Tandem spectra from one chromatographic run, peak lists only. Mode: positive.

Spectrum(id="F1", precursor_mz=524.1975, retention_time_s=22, peaks=[
    (182.0812,100),
    (165.0544,93),
    (136.0755,77),
    (183.0846,13),
    (123.0437,12),
    (166.0580,11),
    (147.0437,8),
    (137.0789,8),
    (119.0490,6),
    (152.0570,5),
    (365.1068,2),
    (184.0848,1),
    (148.0484,1)
])

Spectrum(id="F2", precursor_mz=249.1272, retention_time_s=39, peaks=[
    (120.0797,100),
    (204.1018,76),
    (200.0702,72),
    (233.1064,63),
    (110.0691,28),
    (166.0845,24),
    (218.0807,24),
    (232.0958,24),
    (133.0328,23),
    (186.0955,23),
    (137.0451,20),
    (150.0624,19),
    (84.0777,19),
    (188.1085,16),
    (86.0977,15),
    (72.0813,14),
    (176.0613,14)
])

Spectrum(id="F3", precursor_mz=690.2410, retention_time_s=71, peaks=[
    (473.1445,100),
    (248.0802,62),
    (230.0704,27),
    (474.1474,22),
    (292.0702,18),
    (455.1353,15),
    (429.1558,15),
    (385.1640,13),
    (212.0594,13),
    (274.0605,6),
    (372.0610,6),
    (491.1522,6),
    (475.1519,5),
    (376.1281,5),
    (456.1359,5),
    (403.1775,4),
    (266.0919,4),
    (331.1527,3)
])

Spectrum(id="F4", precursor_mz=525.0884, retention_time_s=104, peaks=[
    (525.0879,100),
    (410.0626,33),
    (363.0351,14),
    (412.0629,11),
    (182.0201,7),
    (411.0603,7),
    (392.0494,6),
    (385.0673,6),
    (435.0963,5),
    (210.0150,5),
    (343.0522,5),
    (394.0466,5),
    (297.0476,4),
    (224.0297,4),
    (365.0347,4),
    (364.0378,4)
])

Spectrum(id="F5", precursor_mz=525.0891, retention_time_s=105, peaks=[
    (525.0894,100),
    (410.0629,33),
    (363.0390,13),
    (412.0598,11),
    (411.0723,10),
    (392.0540,8),
    (210.0153,7),
    (182.0188,5),
    (343.0459,5),
    (323.0478,5),
    (365.0337,5),
    (224.0300,4),
    (409.0773,4),
    (134.0455,4),
    (413.0620,4)
])

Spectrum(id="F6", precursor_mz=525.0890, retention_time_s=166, peaks=[
    (525.0872,100),
    (410.0609,37),
    (412.0590,11),
    (411.0653,11),
    (224.0280,8),
    (363.0324,7),
    (182.0192,7),
    (263.1380,6),
    (365.0359,6),
    (392.0504,4),
    (134.0468,4),
    (364.0565,4),
    (120.0796,4),
    (435.0996,4),
    (497.0578,4),
    (248.0101,3)
])

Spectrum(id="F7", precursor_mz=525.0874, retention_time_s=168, peaks=[
    (525.0875,100),
    (410.0586,36),
    (263.1385,14),
    (412.0591,12),
    (120.0829,10),
    (343.0553,8),
    (363.0382,8),
    (385.0587,6),
    (116.0694,5),
    (156.0237,5),
    (224.0337,4)
])

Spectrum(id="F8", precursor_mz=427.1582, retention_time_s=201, peaks=[
    (427.1571,100),
    (136.0762,11),
    (129.1044,10),
    (265.1050,7),
    (110.0710,7),
    (120.0796,7),
    (255.0935,6),
    (425.1688,6),
    (184.0725,5),
    (301.1183,5),
    (266.1143,4),
    (279.0990,4),
    (180.0881,4),
    (237.0861,4)
])

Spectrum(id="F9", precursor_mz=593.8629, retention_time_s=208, peaks=[
    (279.1335,100),
    (131.1171,29),
    (593.8627,20),
    (554.3667,19),
    (226.1557,18),
    (129.1017,18),
    (230.1478,17),
    (86.0955,17),
    (280.1378,16),
    (242.1484,13),
    (536.3519,12),
    (473.7933,9),
    (473.2881,8),
    (225.1221,8),
    (327.1982,8),
    (70.0660,7),
    (526.3873,7),
    (208.0949,7)
])

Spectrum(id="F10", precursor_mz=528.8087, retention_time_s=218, peaks=[
    (279.1343,100),
    (129.1020,28),
    (438.2347,21),
    (280.1374,14),
    (181.0972,14),
    (209.0917,12),
    (420.2245,11),
    (70.0665,10),
    (319.2071,10),
    (528.8106,9),
    (410.2400,9),
    (367.7310,8),
    (375.7488,8),
    (230.1497,7),
    (376.2016,7),
    (424.2758,7),
    (337.1849,6),
    (324.1980,6)
])

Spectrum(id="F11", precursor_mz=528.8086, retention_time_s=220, peaks=[
    (279.1333,100),
    (129.1023,45),
    (280.1368,29),
    (438.2325,22),
    (209.0914,18),
    (319.2065,14),
    (181.0969,13),
    (376.1994,10),
    (146.0601,10),
    (528.8074,9),
    (381.7150,8),
    (410.2404,8),
    (439.2355,7),
    (375.7449,7),
    (230.1498,7),
    (367.7304,7),
    (287.0549,7),
    (324.1965,7)
])

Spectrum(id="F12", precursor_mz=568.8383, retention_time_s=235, peaks=[
    (230.1136,100),
    (226.1180,44),
    (468.2480,36),
    (213.0870,21),
    (339.2029,19),
    (231.1157,17),
    (70.0652,11),
    (129.1018,11),
    (469.2471,10),
    (86.0978,9),
    (326.2086,9),
    (133.0582,9),
    (440.2488,8),
    (198.1251,8),
    (243.1340,8),
    (229.1558,6),
    (325.1879,6),
    (356.2220,6)
])

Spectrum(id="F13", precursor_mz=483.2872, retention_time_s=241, peaks=[
    (215.1396,100),
    (211.1444,24),
    (183.1496,23),
    (409.2429,16),
    (308.1954,16),
    (216.1422,15),
    (86.0975,14),
    (391.2330,11),
    (70.0658,11),
    (294.1800,10),
    (126.0538,10),
    (195.1151,9),
    (440.2569,7),
    (167.1190,7),
    (309.2026,7),
    (312.1919,7),
    (316.1841,7),
    (230.1124,6)
])

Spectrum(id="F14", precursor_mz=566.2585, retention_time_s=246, peaks=[
    (566.2577,100),
    (506.2349,91),
    (507.2398,24),
    (508.2428,6),
    (129.1012,4),
    (344.1810,3),
    (149.0718,3),
    (147.1155,3),
    (207.1121,3),
    (233.1639,3),
    (261.1561,2),
    (136.0791,2),
    (175.1132,2),
    (120.0781,2),
    (323.2065,2),
    (519.3162,2),
    (184.0737,2),
    (183.1476,2)
])

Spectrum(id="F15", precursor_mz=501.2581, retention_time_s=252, peaks=[
    (230.1136,100),
    (155.0822,55),
    (337.2259,34),
    (261.1252,33),
    (136.0751,33),
    (120.0809,31),
    (213.0858,27),
    (183.1489,25),
    (245.1271,21),
    (70.0660,21),
    (217.1338,20),
    (233.1281,20),
    (133.0595,19),
    (231.1186,17),
    (252.1360,17),
    (240.1690,15),
    (365.2180,14),
    (408.1958,12)
])

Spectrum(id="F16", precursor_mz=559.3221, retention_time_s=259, peaks=[
    (185.1645,100),
    (244.0931,40),
    (213.1607,35),
    (86.0967,31),
    (435.2711,22),
    (72.0820,19),
    (228.1356,18),
    (358.1363,18),
    (322.1873,16),
    (548.3613,15),
    (216.0970,14),
    (305.1619,13),
    (200.1393,12),
    (186.1685,11),
    (471.2185,10),
    (357.1800,9),
    (120.0799,9),
    (183.1105,8)
])

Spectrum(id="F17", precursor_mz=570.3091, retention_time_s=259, peaks=[
    (473.2762,100),
    (169.1336,31),
    (376.2244,29),
    (197.1284,25),
    (474.2785,20),
    (245.1265,15),
    (217.1329,15),
    (120.0800,12),
    (279.1708,10),
    (567.3343,10),
    (219.1476,7),
    (360.1953,6),
    (342.1834,6),
    (377.2276,6),
    (568.2712,6),
    (195.1141,5),
    (129.1020,5),
    (70.0670,5)
])

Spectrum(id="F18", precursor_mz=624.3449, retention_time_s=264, peaks=[
    (622.0289,100),
    (540.0055,10),
    (477.9882,4),
    (558.0161,3),
    (201.1227,2),
    (475.9931,2),
    (393.9691,2),
    (455.9894,2),
    (415.9738,1),
    (413.9784,1),
    (229.1184,1),
    (541.0076,1)
])

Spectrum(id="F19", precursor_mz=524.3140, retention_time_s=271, peaks=[
    (136.0753,100),
    (249.1603,25),
    (258.1084,14),
    (137.0786,12),
    (401.2863,11),
    (86.0964,11),
    (288.2022,10),
    (371.1929,8),
    (514.3707,8),
    (277.1533,7),
    (271.1765,7),
    (240.0994,6),
    (250.1621,5),
    (253.1657,4),
    (175.1186,4),
    (91.0540,4),
    (147.0766,3),
    (129.0654,3)
])

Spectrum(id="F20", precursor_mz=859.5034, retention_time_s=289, peaks=[
    (859.5017,100),
    (258.1081,74),
    (230.1136,65),
    (169.1327,52),
    (730.9543,49),
    (197.1284,47),
    (731.4537,43),
    (437.2040,43),
    (850.4987,38),
    (851.0024,35),
    (231.1698,33),
    (240.0961,33),
    (441.3076,30),
    (615.8698,29),
    (409.2072,22),
    (212.1033,22),
    (567.3141,21),
    (454.2303,21)
])

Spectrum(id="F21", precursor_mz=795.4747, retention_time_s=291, peaks=[
    (795.4744,100),
    (231.1703,58),
    (280.1656,50),
    (441.3068,39),
    (209.0925,36),
    (326.1714,35),
    (183.1495,35),
    (211.1439,34),
    (199.1079,32),
    (439.2560,31),
    (393.2480,29),
    (227.1028,26),
    (86.0965,26),
    (680.8949,23),
    (308.1608,22),
    (680.3940,20),
    (421.2467,19),
    (737.4357,18)
])

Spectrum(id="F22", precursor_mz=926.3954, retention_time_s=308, peaks=[
    (269.0919,100),
    (515.2292,38),
    (398.1506,17),
    (431.1451,16),
    (251.0822,15),
    (270.0952,15),
    (560.2510,15),
    (516.2310,11),
    (722.3051,10),
    (416.1601,9),
    (417.1594,8),
    (677.2833,7),
    (764.3424,7),
    (561.2543,6),
    (647.2617,5),
    (500.1937,5),
    (399.1539,4),
    (723.3060,4)
])

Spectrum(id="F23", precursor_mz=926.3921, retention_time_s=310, peaks=[
    (269.0923,100),
    (515.2304,28),
    (398.1503,17),
    (270.0950,15),
    (251.0823,15),
    (431.1448,13),
    (560.2522,12),
    (722.3013,8),
    (516.2343,8),
    (417.1578,8),
    (416.1599,6),
    (677.2812,6),
    (764.3425,5),
    (399.1552,5),
    (500.1937,5),
    (561.2531,4),
    (765.3423,4),
    (518.2057,4)
])

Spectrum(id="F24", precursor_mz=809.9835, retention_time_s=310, peaks=[
    (473.2765,100),
    (474.2793,23),
    (376.2222,15),
    (475.2813,7),
    (342.1821,7),
    (751.4371,7),
    (638.3484,6),
    (217.1339,5),
    (279.1704,4),
    (360.1925,4),
    (377.2242,4),
    (572.3456,4),
    (120.0815,4),
    (245.1293,4),
    (650.3887,3),
    (752.4360,3),
    (524.3216,3),
    (573.3564,3)
])

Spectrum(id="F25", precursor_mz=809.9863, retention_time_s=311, peaks=[
    (473.2757,100),
    (474.2806,28),
    (376.2218,16),
    (751.4376,8),
    (245.1282,7),
    (279.1687,6),
    (475.2833,5),
    (342.1774,5),
    (638.3499,5),
    (217.1336,5),
    (120.0805,5),
    (573.3518,4),
    (195.1108,4),
    (572.3422,4),
    (183.1473,4),
    (650.3892,4),
    (360.1931,4),
    (537.3047,4)
])

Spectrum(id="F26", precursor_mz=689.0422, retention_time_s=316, peaks=[
    (187.1079,100),
    (136.0763,26),
    (642.4313,23),
    (617.6796,21),
    (215.1022,16),
    (617.3439,14),
    (618.0131,14),
    (401.2899,11),
    (288.2015,10),
    (514.3727,10),
    (142.0876,9),
    (188.1104,9),
    (453.2146,9),
    (470.2390,8),
    (469.7392,8),
    (127.0859,7),
    (371.1986,6),
    (540.2763,6)
])

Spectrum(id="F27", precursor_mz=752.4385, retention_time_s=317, peaks=[
    (261.1602,100),
    (233.1649,49),
    (86.0971,42),
    (374.2460,36),
    (231.1676,36),
    (120.0799,25),
    (405.2169,18),
    (258.1098,17),
    (183.1502,17),
    (292.1292,17),
    (262.1643,16),
    (169.1327,15),
    (749.2905,15),
    (421.1743,15),
    (136.0746,13),
    (537.3110,12),
    (441.3099,9),
    (118.0846,9)
])

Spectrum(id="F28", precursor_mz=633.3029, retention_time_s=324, peaks=[
    (315.1125,100),
    (316.1161,23),
    (287.1173,20),
    (185.0720,9),
    (120.0801,7),
    (449.1863,7),
    (421.1887,6),
    (428.1959,6),
    (288.1196,5),
    (302.1142,5),
    (431.1708,4),
    (499.2310,4),
    (185.1286,4),
    (304.1435,3),
    (317.1188,3),
    (157.1327,3),
    (544.2570,2),
    (259.1086,2)
])

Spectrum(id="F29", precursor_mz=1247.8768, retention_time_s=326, peaks=[
    (1247.8754,100),
    (1244.8691,47),
    (1245.2004,26),
    (1245.5359,24),
    (260.1250,24),
    (1244.5396,23),
    (1244.1964,15),
    (1203.8517,14),
    (374.1708,12),
    (1204.1924,11),
    (104.0532,11),
    (530.2712,11),
    (1204.5272,10),
    (1238.5347,10),
    (1245.8669,9),
    (1246.1982,9),
    (1222.5408,9),
    (1222.8628,8)
])

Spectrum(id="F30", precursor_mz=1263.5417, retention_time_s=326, peaks=[
    (1263.5387,100),
    (260.1242,23),
    (374.1690,15),
    (530.2668,15),
    (1220.2010,14),
    (1219.8538,12),
    (1254.2155,12),
    (104.0527,11),
    (1220.5209,11),
    (1254.5408,10),
    (1255.2163,9),
    (120.0816,9),
    (1238.5529,9),
    (1255.5444,8),
    (1253.8665,8),
    (1238.2026,8),
    (1258.5396,7),
    (1221.5369,7)
])

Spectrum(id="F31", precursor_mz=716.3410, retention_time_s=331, peaks=[
    (281.1283,100),
    (282.1324,23),
    (253.1333,16),
    (512.2435,8),
    (350.1514,7),
    (185.0713,7),
    (467.2323,6),
    (368.1608,6),
    (417.1556,6),
    (159.0916,4),
    (484.2510,4),
    (502.2452,4),
    (270.1629,3),
    (468.2328,3),
    (485.2615,3),
    (449.2153,3),
    (369.1667,2),
    (530.2303,2)
])

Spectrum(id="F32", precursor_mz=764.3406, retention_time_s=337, peaks=[
    (269.0920,100),
    (251.0812,25),
    (270.0954,17),
    (398.1509,16),
    (417.1573,13),
    (416.1601,12),
    (515.2280,11),
    (388.1657,11),
    (225.0653,10),
    (159.0924,9),
    (560.2501,8),
    (518.2060,8),
    (500.1952,6),
    (516.2281,5),
    (185.0713,5),
    (399.1568,5),
    (647.2598,5),
    (221.1302,4)
])

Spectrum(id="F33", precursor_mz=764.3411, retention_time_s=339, peaks=[
    (269.0919,100),
    (251.0819,36),
    (270.0960,19),
    (417.1564,18),
    (398.1494,17),
    (225.0641,13),
    (515.2285,13),
    (416.1597,12),
    (388.1670,10),
    (560.2486,9),
    (159.0905,8),
    (500.1924,8),
    (516.2338,7),
    (185.0708,6),
    (286.1205,6),
    (518.2037,6),
    (647.2554,5),
    (399.1511,5)
])

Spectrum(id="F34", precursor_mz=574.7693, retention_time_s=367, peaks=[
    (481.0851,100),
    (286.1437,38),
    (563.2614,37),
    (425.0975,33),
    (279.0376,31),
    (563.7651,26),
    (127.0394,22),
    (482.0898,20),
    (201.0528,12),
    (287.1448,11),
    (261.0284,10),
    (203.1774,9),
    (564.2654,8),
    (145.0470,8),
    (499.0948,7),
    (541.1119,7),
    (175.1457,7),
    (109.0993,6)
])

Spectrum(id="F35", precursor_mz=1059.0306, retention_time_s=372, peaks=[
    (477.1217,100),
    (423.3629,83),
    (145.0477,36),
    (424.3662,33),
    (405.3523,21),
    (147.0604,18),
    (127.0406,15),
    (407.3679,13),
    (217.1913,13),
    (189.1620,13),
    (567.4141,12),
    (129.0569,12),
    (478.1174,12),
    (406.3517,12),
    (301.0798,11),
    (934.4584,11),
    (120.0764,11),
    (933.4700,11)
])

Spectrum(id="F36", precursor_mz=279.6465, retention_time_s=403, peaks=[
    (184.0728,100),
    (124.9999,42),
    (240.1015,29),
    (154.9409,25),
    (180.9586,24),
    (198.9715,22),
    (149.0136,16),
    (216.9817,14),
    (172.9498,13),
    (136.9328,11),
    (190.9636,11),
    (86.0952,11),
    (104.1089,10),
    (181.0277,10),
    (139.0291,10),
    (257.1026,10),
    (131.0022,9),
    (118.9232,9)
])

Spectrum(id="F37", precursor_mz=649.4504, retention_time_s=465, peaks=[
    (649.4529,100),
    (184.0708,22),
    (337.1060,16)
])

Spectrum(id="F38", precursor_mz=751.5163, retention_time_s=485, peaks=[
    (751.5163,100),
    (493.3934,11),
    (184.0748,11),
    (291.2322,9),
    (313.2731,5),
    (577.5301,5)
])

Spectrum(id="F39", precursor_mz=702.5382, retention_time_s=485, peaks=[
    (133.0867,100),
    (503.3066,75),
    (89.0602,49),
    (184.0722,45),
    (221.1397,40),
    (177.1122,39),
    (365.1079,33),
    (517.3841,24),
    (700.4523,20),
    (516.3739,18),
    (134.0892,17),
    (265.1606,15)
])

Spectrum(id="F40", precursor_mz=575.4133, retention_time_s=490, peaks=[
    (575.4128,100),
    (574.4872,4)
])

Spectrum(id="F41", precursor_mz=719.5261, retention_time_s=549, peaks=[
    (719.5288,100),
    (595.4695,29),
    (573.4881,25),
    (148.9961,24),
    (596.4738,13),
    (597.4937,11),
    (574.4970,8),
    (163.1491,5),
    (183.0426,5),
    (335.2576,4),
    (599.5042,4),
    (365.1099,4)
])

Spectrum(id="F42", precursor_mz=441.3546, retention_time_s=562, peaks=[
    (441.3549,100),
    (438.5046,31),
    (439.5084,19)
])

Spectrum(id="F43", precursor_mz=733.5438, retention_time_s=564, peaks=[
    (733.5443,100),
    (573.4862,1),
    (591.5019,1)
])

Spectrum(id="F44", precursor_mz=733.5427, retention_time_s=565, peaks=[
    (733.5443,100),
    (184.0722,1),
    (573.4974,1),
    (552.4984,1)
])

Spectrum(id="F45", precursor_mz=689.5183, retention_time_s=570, peaks=[
    (689.5168,100),
    (262.2534,24),
    (263.2543,5),
    (488.4474,4),
    (280.2632,4),
    (506.4572,3),
    (250.2526,3),
    (507.4637,2),
    (508.4614,2),
    (489.4468,2),
    (490.4676,2),
    (245.2294,1),
    (668.5059,1),
    (121.1008,1),
    (476.4556,1),
    (686.4568,1),
    (244.2204,1),
    (186.1236,1)
])

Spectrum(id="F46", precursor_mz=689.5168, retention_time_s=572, peaks=[
    (689.5178,100),
    (508.4748,18),
    (262.2527,7),
    (526.4805,7),
    (282.2786,6),
    (509.4763,6),
    (184.0731,4),
    (447.3000,4),
    (686.4534,3),
    (244.2233,3),
    (365.1078,2),
    (264.2676,2),
    (490.4594,2),
    (117.0907,2),
    (506.4604,2),
    (250.2571,2),
    (491.4633,2),
    (527.4918,2)
])

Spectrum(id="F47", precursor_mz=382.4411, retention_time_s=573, peaks=[
    (382.4396,100)
])

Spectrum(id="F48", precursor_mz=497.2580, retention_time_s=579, peaks=[
    (494.5681,100),
    (495.5717,42),
    (332.1497,16),
    (225.0428,10),
    (189.0041,10),
    (335.2637,8),
    (185.0077,6),
    (166.9987,6),
    (174.9901,6),
    (127.0383,5),
    (333.1407,5),
    (157.0139,5),
    (313.2708,5),
    (169.0153,5),
    (170.9997,5),
    (335.1536,5),
    (205.0152,5),
    (135.1068,5)
])

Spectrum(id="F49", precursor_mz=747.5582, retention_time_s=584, peaks=[
    (747.5594,100),
    (573.4888,7),
    (621.4832,3),
    (184.0736,3),
    (148.9971,3),
    (574.4877,2),
    (744.4608,2),
    (599.5110,1),
    (622.4887,1),
    (603.5272,1),
    (577.5150,1),
    (745.4767,1),
    (619.4731,1),
    (574.4280,1),
    (109.1015,1),
    (467.2499,1),
    (745.5321,1),
    (183.0390,1)
])

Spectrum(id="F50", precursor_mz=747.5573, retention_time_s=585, peaks=[
    (747.5609,100),
    (148.9960,17),
    (573.4849,15),
    (184.0731,14),
    (621.4874,11),
    (574.4952,7),
    (599.5042,5),
    (744.4659,5),
    (622.4871,5),
    (745.4636,4),
    (620.4636,3),
    (619.4636,3),
    (603.5336,3),
    (745.5382,3),
    (167.0095,2),
    (600.5135,2),
    (263.2379,2),
    (623.4914,2)
])

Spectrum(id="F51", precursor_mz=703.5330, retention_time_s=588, peaks=[
    (703.5328,100),
    (574.4914,18),
    (575.4970,4),
    (573.4881,2),
    (576.5020,2),
    (365.1049,1),
    (183.0429,1),
    (384.3278,1),
    (313.2745,1),
    (239.2393,1),
    (261.2208,1),
    (314.2789,1),
    (135.1158,1),
    (335.2564,1),
    (262.2271,1),
    (336.2626,1),
    (240.2382,1),
    (201.0499,1)
])

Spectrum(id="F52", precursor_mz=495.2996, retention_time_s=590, peaks=[
    (495.3017,100),
    (270.3158,6)
])

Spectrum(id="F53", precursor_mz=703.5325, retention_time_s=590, peaks=[
    (703.5319,100),
    (574.4908,49),
    (522.4885,29),
    (575.4927,17),
    (540.4996,9),
    (365.1038,8),
    (523.4890,6),
    (573.4899,6),
    (313.2773,5),
    (183.0415,4),
    (314.2797,3),
    (541.4977,3),
    (239.2403,3),
    (135.1189,3),
    (576.4971,3),
    (261.2224,3),
    (384.3268,3),
    (262.2248,3)
])

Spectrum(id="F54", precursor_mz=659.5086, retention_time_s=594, peaks=[
    (659.5064,100)
])

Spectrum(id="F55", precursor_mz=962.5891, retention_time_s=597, peaks=[
    (962.5902,100),
    (683.3612,6),
    (681.3442,5),
    (337.2718,2),
    (684.3655,2),
    (682.3471,1),
    (833.4723,1),
    (335.2598,1)
])

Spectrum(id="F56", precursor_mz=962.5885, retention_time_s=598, peaks=[
    (962.5894,100),
    (683.3605,7),
    (681.3458,5),
    (684.3635,2),
    (682.3466,2),
    (799.5340,1),
    (337.2693,1)
])

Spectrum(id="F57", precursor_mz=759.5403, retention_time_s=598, peaks=[
    (757.5190,100),
    (573.4864,90),
    (758.0186,83),
    (574.4900,33),
    (184.0736,32),
    (756.5084,14),
    (335.2594,10),
    (756.5682,9),
    (757.0129,9),
    (759.5392,8),
    (575.5015,8),
    (337.2751,8),
    (239.2347,5),
    (89.0606,5),
    (313.2717,5),
    (616.5048,5),
    (587.5009,4),
    (615.4944,4)
])

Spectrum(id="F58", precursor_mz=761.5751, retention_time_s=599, peaks=[
    (761.5760,100),
    (758.0182,10),
    (758.5205,8),
    (573.4892,8),
    (184.0727,6),
    (574.4915,4),
    (759.0198,2),
    (759.5359,2),
    (757.5077,2),
    (575.4968,1),
    (81.0712,1),
    (335.2633,1),
    (587.5044,1),
    (261.2178,1),
    (337.2733,1),
    (147.1197,1),
    (601.5190,1),
    (185.0791,1)
])

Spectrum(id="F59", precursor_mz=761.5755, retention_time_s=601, peaks=[
    (761.5751,100),
    (573.4849,6),
    (184.0724,6),
    (758.0219,5),
    (758.5251,3),
    (574.4854,3),
    (759.0223,2),
    (617.5053,2),
    (587.5042,1),
    (335.2555,1),
    (575.4960,1),
    (183.0384,1),
    (601.5186,1),
    (759.5236,1),
    (365.1067,1),
    (759.4612,1),
    (757.5210,1),
    (313.2687,1)
])

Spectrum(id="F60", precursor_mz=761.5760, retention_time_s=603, peaks=[
    (761.5757,100),
    (184.0733,25),
    (573.4895,23),
    (574.4886,10),
    (587.5034,9),
    (617.5148,7),
    (758.5195,7),
    (575.4999,7),
    (758.0128,6),
    (618.5184,4),
    (759.5565,4),
    (365.1080,3),
    (588.5028,3),
    (261.2219,3),
    (121.1018,3),
    (239.2393,2),
    (759.0140,2),
    (279.2268,2)
])

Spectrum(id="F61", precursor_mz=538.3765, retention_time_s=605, peaks=[
    (538.3791,100),
    (282.2798,16),
    (536.3169,6),
    (426.8062,6),
    (336.8032,5),
    (381.7971,5),
    (354.8181,5)
])

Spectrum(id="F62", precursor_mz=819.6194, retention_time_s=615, peaks=[
    (819.6158,100),
    (184.0728,29),
    (816.0590,6),
    (816.5605,6),
    (573.4813,5),
    (124.0874,3),
    (185.0756,3),
    (817.5312,3),
    (817.0609,2),
    (574.4908,2),
    (148.9968,2)
])

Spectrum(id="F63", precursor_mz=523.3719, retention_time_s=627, peaks=[
    (523.3712,100),
    (365.1112,18),
    (521.3026,13)
])

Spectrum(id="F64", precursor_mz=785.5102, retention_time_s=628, peaks=[
    (785.5132,100),
    (184.0736,50),
    (659.6017,14),
    (599.4997,7),
    (573.4849,5),
    (547.4714,5),
    (763.0085,5),
    (660.5966,4),
    (475.2843,4),
    (87.0437,3),
    (649.4171,3),
    (600.5017,3),
    (185.0791,2),
    (359.2029,2),
    (263.2394,2),
    (365.1049,2),
    (337.2741,2),
    (707.4783,2)
])

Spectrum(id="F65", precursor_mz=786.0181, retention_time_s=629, peaks=[
    (786.0144,100),
    (184.0729,36),
    (659.5934,16),
    (599.5002,16),
    (660.6028,9),
    (600.5062,7),
    (762.5097,4),
    (763.0118,4),
    (183.0410,3),
    (574.4976,3),
    (601.5044,3),
    (573.4858,3),
    (533.3334,3),
    (707.4603,3),
    (783.5433,3),
    (649.4052,2),
    (591.3645,2),
    (200.1188,2)
])

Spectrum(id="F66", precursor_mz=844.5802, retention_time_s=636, peaks=[
    (844.5812,100),
    (679.4600,3),
    (184.0754,3),
    (505.3285,3),
    (599.5123,3),
    (273.1940,2),
    (737.4973,2),
    (563.3635,2),
    (621.4139,2),
    (660.5707,2),
    (233.1724,2)
])

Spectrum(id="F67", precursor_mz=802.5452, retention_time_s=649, peaks=[
    (802.5524,100),
    (521.3077,30),
    (184.0733,13),
    (522.3124,8),
    (146.9811,6),
    (619.4708,6),
    (743.4651,4),
    (337.2737,3),
    (800.5781,2),
    (744.4695,2),
    (799.4855,2),
    (499.3301,2),
    (620.4737,2),
    (597.4824,2),
    (523.3109,1),
    (800.4845,1)
])

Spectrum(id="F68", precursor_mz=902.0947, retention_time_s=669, peaks=[
    (902.0973,100),
    (591.3720,4),
    (305.9848,3),
    (475.2921,3),
    (533.3268,3),
    (707.4515,3),
    (200.1202,3),
    (627.2792,3),
    (649.4196,2),
    (417.2494,2),
    (87.0446,2),
    (900.1183,2),
    (626.2753,2),
    (823.5291,2),
    (708.4568,2),
    (476.2977,2),
    (899.6240,2),
    (881.5671,1)
])

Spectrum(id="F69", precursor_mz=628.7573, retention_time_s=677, peaks=[
    (628.7576,100),
    (625.2941,5)
])

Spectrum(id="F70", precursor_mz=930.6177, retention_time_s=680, peaks=[
    (930.6169,100),
    (200.1198,4),
    (649.4180,3),
    (928.6343,3),
    (765.4931,3),
    (533.3233,3),
    (591.3669,3),
    (475.2881,3),
    (928.1407,3),
    (707.4570,2),
    (417.2406,2),
    (881.5903,2),
    (157.1230,2),
    (621.4834,2),
    (824.5522,1),
    (87.0458,1),
    (229.1397,1),
    (287.1845,1)
])

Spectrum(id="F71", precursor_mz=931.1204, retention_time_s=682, peaks=[
    (931.1194,100),
    (475.2928,6),
    (762.5000,5),
    (533.3313,4),
    (649.4133,3),
    (928.6485,3),
    (881.5845,3),
    (534.3381,2),
    (823.5443,2),
    (200.1206,2),
    (928.1285,2),
    (417.2394,2),
    (765.4962,2),
    (203.1268,2),
    (591.3610,2),
    (164.0119,2),
    (592.3790,2),
    (229.1437,2)
])

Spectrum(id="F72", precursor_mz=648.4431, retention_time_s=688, peaks=[
    (648.4417,100),
    (337.1053,10),
    (621.4174,3),
    (331.2085,3),
    (447.2948,3),
    (467.3075,2)
])

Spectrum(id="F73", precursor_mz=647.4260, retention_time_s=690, peaks=[
    (647.4204,100),
    (337.1042,17),
    (505.3359,9),
    (632.4191,8),
    (447.2957,6),
    (365.1050,6),
    (525.3563,6),
    (645.5070,6),
    (632.0701,6)
])

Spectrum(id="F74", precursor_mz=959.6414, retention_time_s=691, peaks=[
    (959.6393,100),
    (957.1656,5),
    (765.4989,5),
    (649.4070,4),
    (157.1251,4),
    (533.3380,3),
    (957.6758,3),
    (87.0436,2),
    (900.7241,2),
    (99.0798,2),
    (766.4942,2),
    (365.1066,2),
    (707.4540,2),
    (200.1198,2),
    (591.3630,2),
    (475.2889,2),
    (872.5729,2),
    (359.2114,2)
])

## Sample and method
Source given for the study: food metagenome
Acquired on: maXis
Run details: extract: ethanol-water (19:1); material: Peas_cowpeas_field_peas_or_blackeye_peas_not_dried_cooked_NS_as_to_form_fat_not_added_in_cooking; food category: food_source_plant; setting: solid material, frozen; method: C18 reverse phase UHPLC, ESI positive, Bruker maXis impact HD
Data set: GFOP - Food - Beverage - Data set 1
Tags: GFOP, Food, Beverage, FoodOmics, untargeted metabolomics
